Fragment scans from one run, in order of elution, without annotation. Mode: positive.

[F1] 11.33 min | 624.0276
<393.967, 3.1>
<413.972, 2.3>
<455.983, 2.6>
<475.987, 3.3>
<477.985, 4.8>
<540.001, 13.1>
<558.010, 3.9>
<622.024, 100.0>
<624.028, 2.4>

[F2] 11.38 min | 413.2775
<113.963, 12.1>
<116.053, 11.6>
<142.979, 15.2>
<159.968, 17.0>
<163.083, 16.8>
<166.064, 11.2>
<217.199, 12.5>
<282.062, 12.5>
<295.201, 11.9>
<377.301, 100.0>

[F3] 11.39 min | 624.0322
<393.969, 3.2>
<415.971, 2.1>
<455.987, 2.1>
<475.993, 3.0>
<477.988, 5.5>
<540.006, 11.2>
<558.015, 3.7>
<622.029, 100.0>
<624.032, 2.4>

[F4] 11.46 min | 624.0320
<393.969, 3.9>
<415.973, 2.1>
<455.986, 2.9>
<475.991, 2.5>
<477.988, 5.0>
<540.005, 12.1>
<558.015, 4.8>
<622.029, 100.0>
<624.033, 2.2>

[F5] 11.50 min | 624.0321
<393.969, 3.6>
<455.986, 2.6>
<475.991, 3.0>
<477.989, 4.7>
<540.006, 12.2>
<558.015, 3.4>
<622.029, 100.0>
<624.033, 2.4>

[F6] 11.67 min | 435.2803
<112.997, 47.1>
<159.966, 17.8>
<168.989, 11.9>
<169.024, 100.0>
<170.024, 13.0>
<170.993, 29.3>
<173.008, 15.7>
<188.006, 13.7>
<209.020, 11.6>
<216.910, 11.9>

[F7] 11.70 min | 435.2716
<112.996, 65.8>
<141.956, 10.6>
<156.977, 11.4>
<169.020, 100.0>
<170.043, 10.6>
<173.006, 19.4>
<175.002, 10.9>
<209.976, 10.6>
<313.154, 14.0>
<359.239, 11.1>

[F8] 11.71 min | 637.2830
<147.110, 9.1>
<227.038, 12.6>
<239.037, 7.9>
<337.012, 23.9>
<393.071, 42.5>
<525.161, 44.2>
<526.169, 10.7>
<581.223, 100.0>
<582.223, 29.3>
<637.283, 24.5>

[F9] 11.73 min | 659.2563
<179.009, 5.6>
<184.064, 6.5>
<301.047, 5.0>
<301.129, 10.2>
<320.232, 5.0>
<344.279, 11.9>
<380.255, 6.4>
<443.054, 4.9>
<445.404, 5.0>
<659.256, 100.0>

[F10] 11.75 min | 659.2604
<184.067, 6.8>
<185.090, 8.5>
<229.967, 6.7>
<301.132, 9.8>
<344.276, 15.0>
<371.881, 6.8>
<391.151, 10.2>
<576.032, 8.0>
<616.145, 7.1>
<659.259, 100.0>

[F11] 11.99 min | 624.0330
<393.971, 2.7>
<413.976, 3.3>
<455.987, 3.1>
<475.992, 3.0>
<477.988, 5.4>
<540.005, 13.3>
<541.005, 2.3>
<558.015, 5.2>
<622.029, 100.0>
<624.034, 2.6>

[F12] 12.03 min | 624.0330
<331.953, 2.2>
<393.971, 2.9>
<413.976, 2.1>
<455.985, 3.1>
<475.994, 2.9>
<477.988, 6.7>
<540.005, 11.8>
<558.014, 5.0>
<622.029, 100.0>
<624.033, 2.5>

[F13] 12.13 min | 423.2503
<157.015, 41.2>
<158.995, 42.7>
<170.994, 69.1>
<172.988, 47.6>
<173.011, 55.8>
<174.990, 92.5>
<184.984, 44.4>
<185.008, 56.1>
<189.006, 100.0>
<341.196, 50.1>

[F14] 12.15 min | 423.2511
<158.994, 78.9>
<167.036, 39.1>
<170.995, 73.4>
<173.010, 68.8>
<174.988, 100.0>
<185.009, 58.6>
<189.006, 78.1>
<199.024, 45.8>
<213.039, 39.5>
<341.197, 49.5>

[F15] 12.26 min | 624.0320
<393.970, 3.1>
<455.988, 3.1>
<475.991, 2.6>
<477.989, 6.5>
<540.005, 12.2>
<558.014, 4.5>
<622.029, 100.0>
<624.033, 2.6>

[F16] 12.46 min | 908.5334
<270.114, 12.2>
<283.027, 19.5>
<292.079, 12.2>
<303.986, 16.0>
<305.989, 100.0>
<306.987, 52.7>
<317.210, 12.2>
<348.149, 13.2>
<375.178, 15.6>
<908.529, 31.2>

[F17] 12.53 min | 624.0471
<331.961, 2.4>
<393.979, 3.6>
<413.987, 2.7>
<415.981, 3.6>
<455.997, 3.4>
<476.003, 3.1>
<478.000, 6.0>
<540.018, 15.0>
<558.029, 4.9>
<622.043, 100.0>

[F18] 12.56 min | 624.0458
<393.979, 3.3>
<413.987, 2.3>
<455.996, 3.0>
<476.005, 2.9>
<478.000, 5.4>
<540.018, 13.8>
<558.030, 3.8>
<622.044, 100.0>
<624.044, 2.6>

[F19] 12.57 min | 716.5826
<184.077, 9.5>
<252.272, 19.0>
<253.274, 6.5>
<264.274, 100.0>
<265.280, 13.9>
<282.284, 9.2>
<506.504, 10.5>
<518.504, 23.6>
<519.504, 15.1>
<536.513, 11.4>

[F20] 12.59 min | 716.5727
<184.074, 16.3>
<252.272, 19.9>
<264.270, 100.0>
<265.273, 18.4>
<282.282, 13.8>
<506.497, 9.8>
<518.495, 28.9>
<536.507, 11.9>
<698.559, 8.2>
<699.567, 8.7>

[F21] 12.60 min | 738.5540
<184.075, 66.5>
<185.080, 15.1>
<259.129, 9.2>
<381.312, 9.1>
<504.780, 11.4>
<537.438, 11.0>
<640.301, 9.0>
<735.573, 10.6>
<736.590, 12.2>
<738.554, 100.0>

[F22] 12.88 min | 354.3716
<115.965, 8.3>
<116.982, 8.9>
<130.124, 9.8>
<149.092, 9.8>
<172.065, 10.3>
<184.075, 15.3>
<219.104, 8.3>
<230.143, 13.1>
<284.293, 32.9>
<354.373, 100.0>

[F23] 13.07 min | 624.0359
<393.971, 4.2>
<415.973, 2.3>
<455.989, 3.6>
<475.995, 3.2>
<477.990, 4.9>
<540.007, 12.8>
<541.011, 2.6>
<558.019, 3.3>
<622.032, 100.0>
<624.034, 2.5>

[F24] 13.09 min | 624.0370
<393.972, 3.2>
<413.979, 2.6>
<455.989, 2.8>
<475.993, 3.5>
<477.990, 4.8>
<540.008, 13.2>
<541.010, 2.3>
<558.017, 5.2>
<622.032, 100.0>
<624.036, 2.6>

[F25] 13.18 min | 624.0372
<393.973, 2.8>
<455.989, 2.2>
<475.995, 3.0>
<477.994, 5.6>
<540.009, 11.4>
<558.021, 3.5>
<622.034, 100.0>
<624.037, 2.6>

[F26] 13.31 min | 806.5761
<125.001, 5.1>
<146.983, 8.5>
<184.075, 100.0>
<185.080, 6.2>
<186.082, 4.1>
<621.487, 10.6>
<622.499, 11.1>
<745.483, 6.5>
<804.555, 10.6>
<806.574, 13.0>

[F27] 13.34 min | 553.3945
<254.286, 10.4>
<263.208, 9.0>
<282.281, 35.9>
<283.287, 9.8>
<298.313, 13.9>
<300.293, 21.1>
<313.184, 100.0>
<314.188, 9.1>
<315.178, 9.4>
<553.391, 38.7>

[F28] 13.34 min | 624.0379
<393.975, 3.7>
<415.976, 2.0>
<455.992, 3.1>
<475.998, 2.5>
<477.993, 5.4>
<540.011, 13.1>
<541.013, 2.3>
<558.021, 4.5>
<622.036, 100.0>
<624.042, 3.1>

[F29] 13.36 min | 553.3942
<142.941, 9.5>
<264.272, 30.8>
<282.280, 33.1>
<300.293, 32.4>
<313.183, 100.0>
<314.186, 16.3>
<538.523, 11.0>
<551.357, 14.2>
<551.637, 13.7>
<553.396, 58.0>

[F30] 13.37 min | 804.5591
<146.982, 31.8>
<184.076, 100.0>
<313.280, 9.3>
<599.516, 7.0>
<621.491, 54.1>
<622.494, 19.5>
<623.503, 6.9>
<745.488, 23.8>
<746.489, 12.6>
<804.560, 29.8>

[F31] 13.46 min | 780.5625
<146.984, 23.0>
<184.076, 100.0>
<185.078, 4.4>
<575.510, 8.6>
<576.513, 3.4>
<597.494, 15.7>
<598.497, 6.4>
<721.488, 13.3>
<722.493, 3.9>
<780.564, 13.7>

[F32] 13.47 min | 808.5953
<146.984, 13.0>
<184.076, 100.0>
<185.080, 10.1>
<622.504, 4.1>
<623.505, 6.1>
<625.528, 5.7>
<749.516, 3.9>
<805.568, 4.9>
<806.574, 6.4>
<808.597, 7.0>

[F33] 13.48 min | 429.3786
<105.072, 18.5>
<163.112, 20.9>
<165.093, 100.0>
<166.092, 27.4>
<177.093, 22.9>
<179.039, 16.7>
<191.109, 38.6>
<205.129, 17.8>
<219.140, 17.8>
<429.378, 31.4>

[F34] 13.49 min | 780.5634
<146.984, 27.7>
<184.076, 100.0>
<185.081, 3.8>
<575.512, 8.4>
<576.516, 3.9>
<597.494, 16.9>
<598.497, 8.3>
<721.487, 14.3>
<722.491, 8.4>
<780.562, 21.6>

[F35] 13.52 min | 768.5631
<95.087, 11.8>
<146.987, 13.8>
<184.077, 100.0>
<185.078, 15.1>
<341.311, 28.1>
<361.280, 14.4>
<627.544, 39.3>
<628.546, 27.7>
<629.549, 13.1>
<721.488, 12.8>

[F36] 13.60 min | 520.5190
<109.123, 19.2>
<137.141, 13.8>
<149.134, 14.0>
<201.026, 13.1>
<249.964, 15.0>
<250.257, 73.4>
<262.252, 14.5>
<264.273, 100.0>
<390.024, 13.1>
<419.245, 13.5>

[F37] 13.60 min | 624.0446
<393.979, 3.7>
<413.985, 2.8>
<455.997, 2.9>
<476.003, 3.6>
<478.000, 4.5>
<540.017, 13.2>
<558.027, 4.7>
<622.042, 100.0>
<624.047, 2.4>

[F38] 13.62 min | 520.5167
<135.125, 4.1>
<247.255, 3.4>
<250.258, 10.0>
<252.272, 13.5>
<256.261, 3.7>
<264.272, 100.0>
<265.277, 16.7>
<270.166, 4.3>
<282.283, 11.7>
<283.284, 6.7>

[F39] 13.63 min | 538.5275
<252.273, 11.7>
<264.273, 100.0>
<265.277, 18.6>
<266.279, 2.5>
<282.283, 17.5>
<283.287, 3.4>
<520.520, 4.0>

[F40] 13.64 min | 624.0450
<331.959, 2.1>
<393.975, 2.6>
<455.994, 2.6>
<476.003, 2.6>
<477.998, 4.8>
<540.016, 14.3>
<541.018, 2.2>
<558.026, 5.6>
<622.041, 100.0>
<624.044, 2.2>

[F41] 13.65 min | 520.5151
<250.257, 5.4>
<252.273, 13.7>
<256.266, 3.5>
<264.271, 100.0>
<264.309, 2.8>
<265.275, 21.9>
<266.278, 3.8>
<282.281, 13.7>
<283.285, 6.3>
<520.509, 4.1>

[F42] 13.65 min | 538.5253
<252.271, 10.0>
<253.276, 2.0>
<264.272, 100.0>
<265.275, 16.9>
<282.282, 14.4>
<283.284, 3.4>
<520.514, 2.6>

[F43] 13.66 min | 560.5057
<156.037, 4.0>
<276.191, 4.0>
<288.178, 4.9>
<329.123, 4.4>
<330.158, 4.7>
<405.241, 4.6>
<444.700, 4.7>
<445.245, 4.2>
<534.462, 4.1>
<560.507, 100.0>

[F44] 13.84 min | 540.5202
<252.261, 14.1>
<256.257, 8.0>
<264.262, 100.0>
<265.265, 26.5>
<266.275, 7.5>
<282.271, 14.9>
<283.273, 3.0>
<284.287, 8.4>
<522.510, 8.3>
<523.515, 2.9>

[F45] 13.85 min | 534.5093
<95.085, 2.2>
<109.096, 2.2>
<236.050, 2.2>
<236.224, 2.9>
<252.262, 16.5>
<264.262, 100.0>
<265.269, 2.3>
<278.276, 3.2>
<282.269, 17.0>
<520.504, 2.9>

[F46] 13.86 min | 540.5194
<252.261, 18.4>
<253.263, 4.6>
<256.256, 8.9>
<264.261, 100.0>
<265.264, 30.6>
<266.275, 9.8>
<282.271, 20.6>
<284.286, 11.0>
<522.509, 17.2>
<523.513, 6.5>

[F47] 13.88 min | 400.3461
<117.959, 8.7>
<126.965, 14.8>
<184.045, 8.6>
<205.004, 9.1>
<227.921, 10.4>
<229.915, 8.7>
<309.166, 9.2>
<343.209, 13.6>
<393.953, 13.4>
<400.344, 100.0>

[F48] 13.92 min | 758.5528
<124.999, 3.9>
<175.141, 4.2>
<184.069, 100.0>
<185.071, 10.1>
<186.074, 4.8>
<318.197, 3.8>
<364.195, 4.0>
<417.243, 4.3>
<756.433, 6.5>
<758.554, 10.4>

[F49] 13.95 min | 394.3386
<134.093, 31.2>
<134.112, 10.2>
<167.004, 10.7>
<169.001, 12.8>
<173.017, 12.5>
<203.015, 10.2>
<205.107, 9.8>
<251.145, 10.4>
<297.169, 10.7>
<394.340, 100.0>

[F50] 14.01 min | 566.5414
<236.232, 12.6>
<252.261, 13.9>
<253.266, 9.5>
<264.263, 100.0>
<265.266, 33.3>
<282.277, 24.0>
<283.281, 8.5>
<300.282, 7.1>
<530.523, 6.9>
<563.510, 7.7>

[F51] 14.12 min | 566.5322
<151.141, 4.4>
<211.215, 4.6>
<236.229, 8.3>
<252.258, 14.0>
<253.261, 5.9>
<253.285, 4.5>
<264.260, 100.0>
<265.262, 17.4>
<282.271, 9.3>
<550.518, 5.6>

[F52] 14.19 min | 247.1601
<107.058, 26.3>
<107.086, 10.3>
<124.084, 100.0>
<148.084, 19.7>
<165.109, 21.7>
<166.110, 9.4>
<188.977, 9.8>
<189.110, 9.2>
<198.099, 8.9>
<231.125, 9.7>

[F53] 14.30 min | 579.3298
<162.903, 12.0>
<184.101, 12.0>
<185.099, 11.4>
<212.998, 11.2>
<248.846, 12.4>
<250.248, 11.4>
<271.109, 15.4>
<313.198, 11.2>
<408.106, 12.2>
<579.334, 100.0>

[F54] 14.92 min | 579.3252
<155.995, 19.1>
<162.991, 14.6>
<211.083, 15.8>
<343.210, 13.1>
<375.213, 14.1>
<447.160, 15.3>
<453.207, 16.1>
<530.359, 15.1>
<577.378, 15.1>
<579.332, 100.0>

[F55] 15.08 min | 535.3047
<161.015, 18.3>
<183.023, 14.2>
<228.091, 17.3>
<265.071, 14.4>
<301.202, 14.7>
<365.254, 15.5>
<369.148, 17.3>
<391.028, 16.0>
<409.164, 15.7>
<535.306, 100.0>

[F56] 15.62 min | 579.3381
<173.015, 9.3>
<175.029, 11.8>
<207.069, 9.2>
<309.116, 12.8>
<327.222, 15.1>
<351.898, 9.2>
<373.212, 10.0>
<573.590, 10.2>
<577.345, 11.5>
<579.340, 100.0>

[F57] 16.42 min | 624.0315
<393.970, 3.2>
<413.977, 2.3>
<415.971, 2.2>
<455.987, 3.3>
<475.993, 3.0>
<477.988, 5.0>
<540.006, 12.1>
<558.015, 4.7>
<622.029, 100.0>
<624.031, 2.2>

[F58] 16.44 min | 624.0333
<393.970, 4.2>
<455.987, 2.7>
<475.992, 3.3>
<477.987, 5.0>
<540.005, 11.6>
<558.015, 4.1>
<622.029, 100.0>
<624.032, 2.0>

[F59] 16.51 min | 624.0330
<393.971, 3.1>
<413.975, 2.1>
<455.986, 2.7>
<475.992, 3.5>
<477.987, 5.0>
<540.005, 13.2>
<558.015, 4.3>
<622.029, 100.0>
<624.032, 2.6>

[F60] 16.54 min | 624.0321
<393.970, 3.3>
<413.976, 2.1>
<455.987, 2.5>
<475.992, 3.1>
<477.988, 5.8>
<540.005, 12.2>
<558.015, 4.5>
<622.029, 100.0>
<624.031, 2.2>

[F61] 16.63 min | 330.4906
<172.861, 62.6>
<190.872, 92.1>
<202.874, 31.4>
<208.881, 100.0>
<226.894, 57.5>
<236.877, 17.9>
<246.861, 25.2>
<254.887, 19.2>
<264.874, 23.0>
<282.885, 18.1>

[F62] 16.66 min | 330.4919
<172.861, 96.1>
<190.872, 88.9>
<200.867, 41.9>
<202.868, 32.8>
<208.882, 100.0>
<218.867, 28.9>
<226.892, 59.5>
<246.861, 35.7>
<264.876, 29.6>
<282.877, 30.4>

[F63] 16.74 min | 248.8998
<111.978, 11.7>
<113.964, 26.3>
<115.959, 100.0>
<124.087, 16.9>
<133.967, 17.3>
<145.963, 11.2>
<158.886, 11.7>
<167.916, 12.7>
<174.896, 12.3>
<183.869, 15.0>

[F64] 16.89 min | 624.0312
<393.969, 2.3>
<455.985, 2.4>
<475.991, 2.6>
<477.988, 4.5>
<540.004, 11.1>
<558.015, 3.3>
<622.029, 100.0>
<624.031, 2.2>

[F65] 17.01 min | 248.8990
<113.964, 17.9>
<115.958, 100.0>
<133.970, 29.2>
<133.989, 9.4>
<143.024, 8.5>
<148.086, 10.4>
<155.849, 9.2>
<188.908, 12.9>
<201.866, 9.2>
<225.891, 8.5>

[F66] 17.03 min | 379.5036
<113.961, 24.4>
<115.960, 100.0>
<133.972, 46.5>
<202.975, 23.9>
<287.955, 27.3>
<288.933, 26.0>
<311.945, 24.8>
<329.955, 23.0>
<337.183, 32.3>
<355.196, 31.4>

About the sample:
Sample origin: Homo sapiens
MS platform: maXis
Study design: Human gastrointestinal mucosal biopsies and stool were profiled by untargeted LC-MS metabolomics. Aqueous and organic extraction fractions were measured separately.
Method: aqueous extract, maXis
Material: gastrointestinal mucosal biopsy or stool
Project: Human dataset
Keywords: Human, Gastrointestinal tract
Repository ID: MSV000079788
